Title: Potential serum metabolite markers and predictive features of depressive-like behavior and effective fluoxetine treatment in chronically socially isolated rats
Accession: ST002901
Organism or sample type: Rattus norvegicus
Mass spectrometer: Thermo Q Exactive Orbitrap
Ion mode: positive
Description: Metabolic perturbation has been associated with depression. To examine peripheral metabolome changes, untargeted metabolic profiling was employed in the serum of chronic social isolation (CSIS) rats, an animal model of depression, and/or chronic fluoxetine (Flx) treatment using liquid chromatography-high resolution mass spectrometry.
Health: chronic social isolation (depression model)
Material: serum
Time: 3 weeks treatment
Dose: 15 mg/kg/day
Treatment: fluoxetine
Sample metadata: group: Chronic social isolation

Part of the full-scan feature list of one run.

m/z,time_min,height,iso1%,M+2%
102.0660,7.46,1.7e6,-,-
118.1224,7.46,1.2e6,-,-
233.1516,7.46,7.3e5,-,-
173.0806,7.46,5.7e5,-,-
85.0281,7.46,5.0e5,-,-
174.1485,7.46,1.4e5,-,-
300.1798,7.46,1.3e5,-,-
152.0472,7.46,1.0e5,-,-
240.1055,7.46,9.9e4,-,-
80.0495,7.46,8.7e4,-,-
254.1364,7.46,7.6e4,-,-
833.5123,7.46,7.5e4,-,-
224.1275,7.46,6.6e4,-,-
103.9550,7.46,5.3e4,-,-
97.0758,7.46,4.9e4,-,-
111.0915,7.46,4.2e4,-,-
137.9982,7.46,3.7e4,-,-
228.2317,7.46,3.7e4,-,-
812.5414,7.51,1.2e6,51,12
258.1343,7.51,4.3e5,18,-
335.0210,7.51,3.3e5,-,-
617.2325,7.51,3.2e5,-,-
414.9778,7.51,3.2e5,-,-
99.0915,7.51,2.1e5,-,-
134.1173,7.51,1.8e5,-,-
83.0731,7.51,9.7e4,-,-
840.5703,7.51,7.9e4,-,-
100.0720,7.51,7.2e4,-,-
226.0115,7.51,6.2e4,-,-
87.0551,7.51,4.6e4,-,-
222.1483,7.51,3.8e4,-,-
163.0306,7.51,3.7e4,-,-
105.0444,7.51,3.3e4,-,-
431.0963,7.57,3.8e5,-,-
153.1019,7.57,6.2e4,-,-
74.0963,7.62,1.4e6,5,-
84.0806,7.62,1.4e6,-,-
476.2759,7.62,1.3e6,23,-
459.2495,7.62,1.1e6,24,-
229.1178,7.62,1.0e6,-,-
302.1953,7.62,4.9e5,20,-
332.2429,7.62,4.4e5,-,-
190.1433,7.62,3.7e5,-,-
441.2390,7.62,3.3e5,23,-
183.1125,7.62,2.3e5,-,-
146.0598,7.62,2.3e5,-,-
354.2263,7.62,2.3e5,-,-
194.1171,7.62,2.2e5,-,-
184.1329,7.62,2.2e5,-,-
83.0676,7.62,2.1e5,-,-
195.1224,7.62,1.9e5,-,-
220.0997,7.62,1.8e5,-,-
371.1436,7.62,1.8e5,-,-
287.2360,7.62,1.7e5,-,-
788.5412,7.62,1.6e5,43,-
226.1069,7.62,1.3e5,-,-
88.1118,7.62,1.3e5,-,-
110.5215,7.62,1.2e5,-,-
210.1120,7.62,1.2e5,-,-
140.0104,7.62,1.2e5,-,-
228.1955,7.62,1.2e5,-,-
154.0859,7.62,1.2e5,-,-
162.0579,7.62,1.1e5,-,-
170.1172,7.62,1.1e5,-,-
260.1122,7.62,9.3e4,-,-
111.0550,7.62,9.2e4,-,-
790.5555,7.62,8.2e4,-,-
126.0217,7.62,7.9e4,-,-
98.9840,7.62,7.2e4,-,-
356.3513,7.62,6.1e4,-,-
263.2363,7.62,5.5e4,-,-
158.0961,7.62,5.2e4,-,-
169.0968,7.62,5.0e4,-,-
130.0649,7.62,4.8e4,-,-
209.1378,7.62,4.8e4,-,-
151.0613,7.62,4.1e4,-,-
239.0963,7.62,4.0e4,-,-
160.1328,7.68,1.5e6,-,-
128.0704,7.68,7.8e5,-,-
452.2759,7.68,5.2e5,-,-
130.1588,7.68,4.8e5,11,-
435.2494,7.68,4.6e5,23,-
330.2266,7.68,4.3e5,-,-
102.1275,7.68,4.3e5,-,-
123.0852,7.68,4.3e5,-,-
311.1593,7.68,4.2e5,-,-
264.1257,7.68,4.1e5,-,-
254.0686,7.68,3.4e5,-,-
200.1277,7.68,3.3e5,-,-
156.0652,7.68,2.9e5,-,-
417.2388,7.68,2.8e5,-,-
171.1488,7.68,2.4e5,-,-
168.0652,7.68,2.1e5,-,-
141.1132,7.68,2.0e5,-,-
393.2390,7.68,1.9e5,-,-
218.9031,7.68,1.4e5,-,-
180.1015,7.68,1.2e5,-,-
274.1641,7.68,1.2e5,-,-
119.0894,7.68,1.2e5,-,-
223.1061,7.68,1.1e5,-,-
145.0492,7.68,1.0e5,-,-
127.0863,7.68,9.5e4,-,-
428.2764,7.68,9.2e4,-,-
126.0660,7.68,9.0e4,-,-
437.2659,7.68,7.5e4,-,-
103.0540,7.68,7.1e4,-,-
171.1376,7.68,6.5e4,-,-
165.1020,7.68,5.5e4,-,-
168.1228,7.68,5.0e4,-,-
339.1360,7.68,4.8e4,-,-
133.0620,7.68,4.6e4,-,-
209.0917,7.68,3.4e4,-,-
148.0754,7.68,3.1e4,-,-
204.0863,7.73,1.5e6,-,-
110.0198,7.73,1.3e6,-,-
222.0967,7.73,9.5e5,-,-
186.0757,7.73,8.5e5,-,-
123.0550,7.73,8.3e5,6,-
138.0547,7.73,6.1e5,-,-
144.0653,7.73,5.7e5,-,-
156.1016,7.73,5.4e5,-,-
256.1171,7.73,3.5e5,-,-
64.0159,7.73,2.8e5,-,-
259.9296,7.73,2.5e5,-,-
257.9316,7.73,2.2e5,-,-
94.0650,7.73,1.6e5,-,-
142.0860,7.73,1.0e5,-,-
111.0200,7.73,9.7e4,-,-
125.1071,7.73,8.1e4,-,-
60.0558,7.73,8.0e4,-,-
181.1080,7.79,1.6e6,-,-
73.0759,7.79,4.5e5,-,-
158.1172,7.79,3.6e5,-,-
141.1019,7.79,1.2e5,-,-
256.2991,7.79,1.1e5,-,-
196.1329,7.79,5.3e4,-,-
136.0755,7.79,5.1e4,-,-
226.0814,7.84,1.7e6,-,-
494.3591,7.84,9.6e5,-,-
263.0951,7.84,7.2e5,-,-
304.2109,7.84,6.2e5,-,-
231.1698,7.84,4.6e5,-,-
371.3258,7.84,1.7e5,-,-
79.0415,7.84,1.1e5,-,-
223.9877,7.84,1.1e5,-,-
82.0416,7.84,7.0e4,-,-
61.0479,7.84,7.0e4,-,-
169.9769,7.84,5.8e4,-,-
138.9950,7.90,5.4e5,-,-
154.9899,7.90,4.0e5,-,-
361.2725,7.90,3.1e5,36,-
143.1176,7.90,3.1e5,-,-
131.5333,7.90,1.3e5,-,-
89.5065,7.90,1.2e5,-,-
109.0222,7.90,9.7e4,-,-
182.9848,7.95,1.6e6,-,-
102.0660,7.95,1.5e6,-,-
159.0648,7.95,1.3e6,8,-
528.3078,7.95,7.8e5,-,-
337.2727,7.95,5.4e5,27,-
530.3231,7.95,5.0e5,-,-
219.1302,7.95,4.6e5,-,-
126.0547,7.95,4.5e5,-,-
101.0708,7.95,4.4e5,-,-
100.1114,7.95,3.4e5,-,-
211.1441,7.95,3.2e5,-,-
197.0006,7.95,2.9e5,-,-
83.0520,7.95,2.6e5,-,-
83.0689,7.95,2.6e5,-,-
566.4353,7.95,2.4e5,-,-
339.2880,7.95,2.3e5,-,-
159.1124,7.95,1.6e5,-,-
137.9871,7.95,9.8e4,-,-
162.1120,7.95,9.4e4,-,-
205.0169,7.95,8.8e4,-,-
117.0737,7.95,7.9e4,-,-
391.2830,7.95,7.5e4,-,-
84.0572,8.01,1.6e6,6,-
341.3039,8.01,1.1e6,-,-
313.2725,8.01,9.6e5,-,-
506.3229,8.01,7.2e5,-,-
343.2944,8.01,7.1e5,17,-
508.3385,8.01,6.7e5,-,-
186.0582,8.01,5.0e5,-,-
160.1282,8.01,3.7e5,-,-
267.1696,8.01,3.6e5,-,-
218.1148,8.01,3.3e5,-,-
510.3535,8.01,2.2e5,-,-
105.1101,8.01,2.2e5,-,-
240.2309,8.01,2.1e5,-,-
139.9875,8.01,1.9e5,-,-
130.5331,8.01,1.8e5,-,-
125.0707,8.01,1.5e5,-,-
184.9852,8.01,1.5e5,-,-
129.1383,8.01,1.3e5,-,-
196.0966,8.01,1.2e5,-,-
180.9892,8.01,1.2e5,-,-
157.1332,8.01,1.2e5,-,-
109.0758,8.01,7.4e4,-,-
83.0740,8.01,6.4e4,-,-
